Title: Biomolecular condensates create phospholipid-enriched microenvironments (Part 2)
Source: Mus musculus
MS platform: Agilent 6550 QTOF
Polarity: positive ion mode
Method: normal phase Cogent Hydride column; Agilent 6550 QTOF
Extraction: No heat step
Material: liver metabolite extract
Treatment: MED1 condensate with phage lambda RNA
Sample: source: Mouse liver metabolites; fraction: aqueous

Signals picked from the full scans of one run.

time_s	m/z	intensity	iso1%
1021	296.1	5.7e4	-
1028	132.1	1.2e5	-
1036	294.1	3.4e6	-
1045	295.1	5.6e5	-
1059	160.1	3.0e5	-
1062	930.2	4.9e4	-
1066	346.0	2.7e5	14
1071	638.1	5.8e4	-
1093	146.1	8.7e4	-
1102	133.1	8.9e4	-
1104	147.1	1.4e5	-
1111	314.1	4.1e4	-
1112	317.1	5.8e4	-
1145	367.1	1.8e5	8
1151	337.1	8.9e4	-
1154	105.0	4.6e4	-
1155	314.1	2.7e5	-
1159	160.1	4.8e5	10
1165	329.1	1.5e6	12
1172	315.1	9.2e6	10
1181	184.1	1.4e5	-
1240	317.1	9.4e4	-
1255	294.1	1.4e6	-
1257	317.1	8.0e4	-
1258	295.1	2.3e5	-
1269	293.1	1.2e7	-
1272	317.1	6.2e4	-
1282	309.1	9.1e4	-
1290	307.1	4.1e6	-
1290	316.1	2.4e5	-
1302	309.1	8.8e4	-
1318	352.2	2.7e5	-
1322	351.2	1.9e6	-
1330	353.2	4.6e4	-
1347	59.1	3.1e5	-
1376	318.9	4.2e4	-
1379	307.1	4.4e6	-
1395	294.1	4.3e5	-
1401	328.0	7.2e4	-
1405	294.1	4.5e5	-
1409	314.0	2.4e5	-
1410	294.1	4.6e5	-
1413	313.0	5.7e4	-
1413	321.1	4.0e4	-
1416	366.2	8.3e4	-
1417	315.0	4.7e4	-
1423	236.0	5.0e4	-
1424	235.1	3.0e5	10
1427	365.2	5.1e5	-
1427	294.1	4.6e5	-
1427	350.2	5.5e4	-
1432	358.0	4.7e4	-
1438	294.1	4.7e5	-
1445	307.1	8.8e6	12
1445	292.1	9.8e5	-
1445	294.1	5.1e5	-
1450	174.1	5.4e4	-
1453	294.1	5.9e5	-
1458	294.1	7.2e5	-
1465	294.1	8.7e5	-
1482	235.1	2.2e5	-
1489	235.1	2.1e5	-
1495	160.1	1.4e5	-
1497	132.1	5.7e4	-
1514	293.1	1.1e7	-
1514	295.1	2.1e5	-
1519	294.1	1.2e6	-
1532	316.1	1.7e5	-
1537	316.1	1.9e5	-
1547	317.1	4.5e4	-
1548	314.1	8.8e4	-
1552	315.1	2.2e6	-
1552	329.1	4.9e5	13
1558	315.1	2.2e6	11
1567	315.1	2.3e6	-
1569	317.1	4.7e4	-
1585	171.1	6.5e4	-
1591	170.1	2.0e6	9
1591	111.1	1.1e5	6
1591	265.1	7.9e4	19
1591	198.2	4.6e4	15
1592	208.1	2.5e5	4
1592	184.1	7.5e4	12
1592	156.0	5.5e4	15
1592	147.1	5.2e4	-
1592	444.9	4.6e4	14
1593	104.1	2.4e6	5
1593	136.9	5.8e5	3
1593	234.9	3.7e5	27
1593	332.9	3.5e5	7
1593	134.1	2.5e5	7
1593	39.0	2.1e5	-
1593	369.0	1.5e5	13
1593	528.8	9.5e4	-
1593	407.0	7.8e4	11
1593	626.8	7.7e4	-
1593	156.1	7.0e4	12
1593	178.1	6.5e4	19
1593	430.9	6.2e4	-
1593	115.1	5.6e4	16
1593	102.1	4.1e4	15
1593	482.9	3.8e4	-
1594	148.1	7.1e4	7
1594	176.1	4.0e4	-
1595	157.2	5.8e4	12
1596	118.1	2.7e5	-
1597	171.1	7.5e4	-
1598	176.1	3.9e4	13
1600	117.1	5.2e4	-
1601	59.1	2.9e5	3
1603	351.2	4.2e5	15
1603	365.2	2.5e5	16
1604	661.1	6.7e4	25
1605	331.1	1.8e6	11
1605	345.1	5.5e5	14
1605	330.1	1.0e5	-
1615	645.1	4.0e4	-
